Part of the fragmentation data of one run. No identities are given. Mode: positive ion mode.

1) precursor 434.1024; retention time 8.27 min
221.081 (1.000) 190.062 (0.168) 222.084 (0.109) 193.086 (0.108) 206.057 (0.086) 214.029 (0.048) 186.034 (0.039) 191.033 (0.032) 95.908 (0.026) 129.007 (0.026)
162.067 (0.026)

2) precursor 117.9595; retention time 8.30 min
58.065 (1.000) 59.073 (0.668) 76.933 (0.044) 94.943 (0.020)

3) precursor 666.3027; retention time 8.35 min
178.051 (1.000) 81.034 (0.532) 150.055 (0.285) 207.067 (0.134) 367.119 (0.119) 399.147 (0.104) 381.135 (0.102) 221.082 (0.101) 427.141 (0.064) 175.041 (0.057)
368.128 (0.042) 365.387 (0.042) 185.861 (0.037) 94.945 (0.034) 327.248 (0.033)

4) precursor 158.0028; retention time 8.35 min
78.997 (1.000) 97.007 (0.750) 74.937 (0.337) 106.991 (0.283) 75.935 (0.187) 92.948 (0.185) 93.946 (0.135) 125.002 (0.101) 60.986 (0.095) 57.070 (0.070)
53.939 (0.047) 115.964 (0.041) 58.065 (0.041) 102.012 (0.041) 95.085 (0.035) 120.023 (0.033) 116.961 (0.032) 143.073 (0.031) 73.028 (0.030) 57.935 (0.028)
67.054 (0.026) 70.941 (0.022)

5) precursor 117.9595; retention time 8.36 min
58.065 (1.000) 59.073 (0.646) 76.933 (0.042) 94.943 (0.021)

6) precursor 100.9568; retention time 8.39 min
59.060 (1.000) 60.044 (0.111) 58.028 (0.088) 59.032 (0.050)

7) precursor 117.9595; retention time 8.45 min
58.065 (1.000) 59.073 (0.668) 76.933 (0.055) 95.049 (0.028) 59.930 (0.025) 94.943 (0.024)

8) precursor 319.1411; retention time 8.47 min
221.081 (1.000) 222.084 (0.627) 190.062 (0.392) 191.066 (0.309) 193.086 (0.286) 276.123 (0.280) 194.089 (0.251) 206.057 (0.140) 207.061 (0.110) 177.054 (0.095)
162.067 (0.088) 191.034 (0.077) 179.067 (0.075) 205.049 (0.065) 163.071 (0.064) 178.062 (0.064) 192.037 (0.053) 193.049 (0.046) 192.076 (0.046) 189.054 (0.045)
147.044 (0.038) 176.045 (0.027) 82.065 (0.027) 163.039 (0.027) 175.038 (0.025) 148.048 (0.023) 161.058 (0.022) 291.146 (0.021)

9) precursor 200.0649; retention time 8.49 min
55.934 (1.000) 128.950 (0.302) 72.937 (0.203) 90.947 (0.198) 96.961 (0.165) 135.945 (0.148) 107.950 (0.121) 114.971 (0.100) 89.939 (0.050) 113.963 (0.046)
71.929 (0.040) 73.945 (0.039) 88.968 (0.027) 117.934 (0.026) 146.961 (0.021)

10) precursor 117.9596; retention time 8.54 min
58.065 (1.000) 59.073 (0.672) 76.933 (0.039) 94.943 (0.022)

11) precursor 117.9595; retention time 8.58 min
58.065 (1.000) 59.073 (0.657) 76.933 (0.042) 94.943 (0.022)

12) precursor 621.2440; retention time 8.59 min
207.065 (1.000) 221.081 (0.563) 175.039 (0.427) 147.044 (0.099) 190.062 (0.050) 119.049 (0.045) 193.086 (0.042) 98.060 (0.041) 179.070 (0.031) 178.050 (0.026)
81.033 (0.025) 193.049 (0.023)

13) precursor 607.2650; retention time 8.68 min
164.071 (1.000) 221.081 (0.533) 207.065 (0.485) 175.039 (0.153) 290.140 (0.078) 385.129 (0.050) 190.063 (0.037) 136.075 (0.032) 147.045 (0.029) 193.085 (0.022)
311.153 (0.021) 134.012 (0.021) 459.301 (0.020) 378.037 (0.020)

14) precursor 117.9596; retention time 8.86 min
58.065 (1.000) 59.073 (0.670) 76.933 (0.048) 94.943 (0.020)

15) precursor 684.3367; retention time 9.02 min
221.081 (1.000) 222.084 (0.419) 223.086 (0.201) 180.065 (0.191) 178.050 (0.159) 181.068 (0.107) 224.089 (0.106) 81.033 (0.102) 179.053 (0.086) 471.106 (0.075)
399.145 (0.069) 190.062 (0.055) 193.085 (0.050) 110.023 (0.050) 182.070 (0.045) 150.055 (0.041) 82.037 (0.040) 472.107 (0.039) 374.052 (0.037) 400.147 (0.032)
317.125 (0.029) 152.071 (0.027) 401.148 (0.026) 225.092 (0.024) 375.056 (0.023)

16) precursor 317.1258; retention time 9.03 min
221.081 (1.000) 190.062 (0.329) 193.086 (0.258) 274.107 (0.221) 177.054 (0.126) 205.049 (0.113) 206.057 (0.110) 191.033 (0.070) 162.067 (0.069) 178.062 (0.055)
179.070 (0.035) 147.044 (0.034) 191.070 (0.032) 98.060 (0.030) 81.033 (0.028) 189.054 (0.026) 234.076 (0.023) 163.039 (0.022) 174.055 (0.022) 149.059 (0.021)

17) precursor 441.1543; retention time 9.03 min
195.066 (1.000) 399.146 (0.691) 371.151 (0.469) 221.082 (0.385) 245.083 (0.345) 353.103 (0.281) 368.128 (0.163) 205.087 (0.160) 219.103 (0.155) 369.098 (0.122)
325.109 (0.115) 190.063 (0.095) 340.132 (0.093) 356.128 (0.077) 367.118 (0.060) 202.064 (0.058) 341.104 (0.056) 352.094 (0.054) 312.136 (0.040) 185.082 (0.038)

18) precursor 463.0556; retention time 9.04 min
221.081 (1.000) 274.108 (0.298) 317.126 (0.226) 289.131 (0.222) 302.102 (0.113) 205.049 (0.080) 272.127 (0.043) 190.062 (0.037) 193.086 (0.035) 236.068 (0.031)
222.089 (0.026) 194.094 (0.023)

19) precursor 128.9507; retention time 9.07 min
69.044 (1.000) 69.934 (0.161) 55.934 (0.116) 100.017 (0.043) 88.951 (0.043) 67.968 (0.037) 55.965 (0.034) 66.951 (0.032)

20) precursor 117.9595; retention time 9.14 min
58.065 (1.000) 59.073 (0.641) 76.933 (0.041) 94.943 (0.025) 59.930 (0.020)

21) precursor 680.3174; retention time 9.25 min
245.081 (1.000) 273.076 (0.723) 413.159 (0.430) 441.154 (0.369) 195.065 (0.158) 381.133 (0.136) 223.060 (0.107) 221.081 (0.090) 385.164 (0.073) 382.141 (0.069)
395.149 (0.069) 181.086 (0.062) 426.131 (0.058) 370.133 (0.053) 411.107 (0.053) 81.033 (0.052) 354.145 (0.040) 409.127 (0.037) 219.102 (0.033) 367.116 (0.033)
322.120 (0.027) 342.131 (0.022) 398.138 (0.021)

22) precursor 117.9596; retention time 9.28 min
58.065 (1.000) 59.073 (0.663) 76.933 (0.041)

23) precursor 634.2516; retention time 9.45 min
221.081 (1.000) 317.125 (0.449) 274.108 (0.350) 381.133 (0.324) 289.130 (0.290) 353.137 (0.269) 412.151 (0.245) 302.102 (0.192) 394.142 (0.180) 384.157 (0.166)
488.170 (0.148) 369.133 (0.135) 397.128 (0.103) 425.122 (0.102) 205.050 (0.079) 272.129 (0.077) 395.150 (0.070) 440.145 (0.069) 193.086 (0.051) 426.129 (0.047)
222.089 (0.045) 245.079 (0.045) 190.062 (0.043) 338.113 (0.041) 409.131 (0.041) 298.149 (0.040) 194.095 (0.040) 312.123 (0.034) 94.968 (0.033) 206.056 (0.031)

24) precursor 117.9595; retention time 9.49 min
58.065 (1.000) 59.073 (0.672) 76.933 (0.045) 95.049 (0.026) 59.930 (0.022) 94.943 (0.022)

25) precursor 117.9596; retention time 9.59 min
58.065 (1.000) 59.073 (0.658) 76.933 (0.046) 59.930 (0.022) 94.943 (0.022)

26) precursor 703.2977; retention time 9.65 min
657.266 (1.000) 658.273 (0.785) 703.308 (0.730) 685.297 (0.582) 497.189 (0.262) 556.204 (0.220) 630.242 (0.207) 557.212 (0.177) 629.232 (0.115) 659.276 (0.095)
633.265 (0.091) 644.258 (0.067) 498.199 (0.052) 585.245 (0.040) 483.172 (0.037) 573.242 (0.036) 627.257 (0.033) 528.171 (0.031) 469.155 (0.031) 599.256 (0.029)
600.263 (0.028) 511.207 (0.027) 601.238 (0.027) 499.199 (0.026) 643.257 (0.026) 542.192 (0.026) 525.219 (0.025) 529.178 (0.024) 496.180 (0.020)

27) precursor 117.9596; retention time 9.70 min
58.065 (1.000) 59.073 (0.652) 76.933 (0.036) 94.943 (0.024)

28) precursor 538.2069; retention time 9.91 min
219.103 (1.000) 81.034 (0.949) 382.143 (0.550) 413.162 (0.533) 385.167 (0.306) 181.087 (0.244) 223.062 (0.242) 441.157 (0.238) 354.148 (0.227) 411.111 (0.227)
370.135 (0.192) 367.119 (0.175) 245.082 (0.166) 398.138 (0.155) 188.084 (0.126) 383.116 (0.123) 351.125 (0.112) 395.152 (0.109) 381.136 (0.105) 339.125 (0.086)
342.137 (0.079) 426.131 (0.078) 366.108 (0.072) 322.120 (0.065) 351.083 (0.065) 195.065 (0.064) 350.116 (0.059) 380.127 (0.055) 204.079 (0.053) 423.149 (0.048)
352.132 (0.044) 273.078 (0.042) 365.103 (0.041) 189.091 (0.038) 355.119 (0.035) 491.925 (0.033)

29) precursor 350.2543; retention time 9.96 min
133.104 (1.000) 115.093 (0.684) 105.073 (0.502) 143.088 (0.360) 171.120 (0.300) 87.062 (0.207) 135.083 (0.189) 109.031 (0.148) 91.021 (0.113) 107.052 (0.082)
156.120 (0.073) 89.060 (0.068) 117.072 (0.052) 75.026 (0.044) 77.042 (0.043) 115.058 (0.039) 223.261 (0.037) 200.186 (0.034)

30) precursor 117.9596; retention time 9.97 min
58.065 (1.000) 59.073 (0.661) 76.933 (0.048) 94.943 (0.022)

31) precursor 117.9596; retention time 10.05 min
58.065 (1.000) 59.073 (0.664) 76.933 (0.047) 94.943 (0.025) 95.049 (0.024)

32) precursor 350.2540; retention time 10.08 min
133.104 (1.000) 115.094 (0.771) 105.073 (0.504) 143.088 (0.385) 171.120 (0.323) 87.062 (0.204) 109.031 (0.168) 135.083 (0.151) 107.052 (0.110) 91.021 (0.108)
156.119 (0.059) 89.060 (0.058) 117.073 (0.045) 77.042 (0.044) 93.037 (0.039) 75.026 (0.035) 169.002 (0.033) 113.046 (0.029) 83.112 (0.029)

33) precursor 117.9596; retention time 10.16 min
58.065 (1.000) 59.073 (0.661) 76.933 (0.040) 94.943 (0.023)

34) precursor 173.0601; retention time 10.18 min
55.934 (1.000) 115.054 (0.323) 72.937 (0.222) 90.947 (0.190) 128.950 (0.159) 122.019 (0.140) 73.944 (0.122) 96.960 (0.095) 113.963 (0.095) 105.934 (0.086)
99.003 (0.082) 71.929 (0.081) 114.971 (0.068) 107.950 (0.056) 104.008 (0.045) 80.992 (0.045) 90.903 (0.042) 89.939 (0.036) 67.054 (0.035) 91.955 (0.034)
78.997 (0.029) 68.057 (0.029) 143.048 (0.022)

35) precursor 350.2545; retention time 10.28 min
133.104 (1.000) 115.093 (0.742) 105.073 (0.570) 143.088 (0.392) 171.120 (0.294) 135.083 (0.196) 109.031 (0.190) 87.062 (0.186) 91.021 (0.081) 107.052 (0.073)
156.120 (0.071) 117.073 (0.044) 77.041 (0.042) 93.037 (0.037) 89.060 (0.030) 84.930 (0.028) 337.238 (0.028) 133.032 (0.027) 75.026 (0.026)

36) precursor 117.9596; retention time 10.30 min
58.065 (1.000) 59.073 (0.713) 76.933 (0.042) 94.943 (0.026) 59.930 (0.024)

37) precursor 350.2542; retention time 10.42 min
133.104 (1.000) 115.093 (0.705) 105.073 (0.542) 143.088 (0.350) 171.120 (0.341) 135.083 (0.214) 109.031 (0.191) 87.062 (0.178) 107.052 (0.139) 91.021 (0.108)
156.120 (0.075) 77.041 (0.061) 117.073 (0.046) 89.060 (0.036) 134.098 (0.030) 95.016 (0.030) 75.026 (0.029)

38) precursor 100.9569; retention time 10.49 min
59.061 (1.000) 60.045 (0.148) 58.029 (0.063) 70.037 (0.036)

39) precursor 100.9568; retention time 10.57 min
59.060 (1.000) 60.044 (0.144) 58.029 (0.064) 75.980 (0.029)

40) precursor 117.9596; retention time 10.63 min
58.065 (1.000) 59.073 (0.670) 76.933 (0.052) 94.943 (0.025) 95.049 (0.022) 59.930 (0.020)

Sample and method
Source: Piper fimbriulatum
Preparation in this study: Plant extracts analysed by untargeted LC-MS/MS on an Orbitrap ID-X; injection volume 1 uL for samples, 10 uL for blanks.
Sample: method: Orbitrap ID-X, LC-MS/MS
Study: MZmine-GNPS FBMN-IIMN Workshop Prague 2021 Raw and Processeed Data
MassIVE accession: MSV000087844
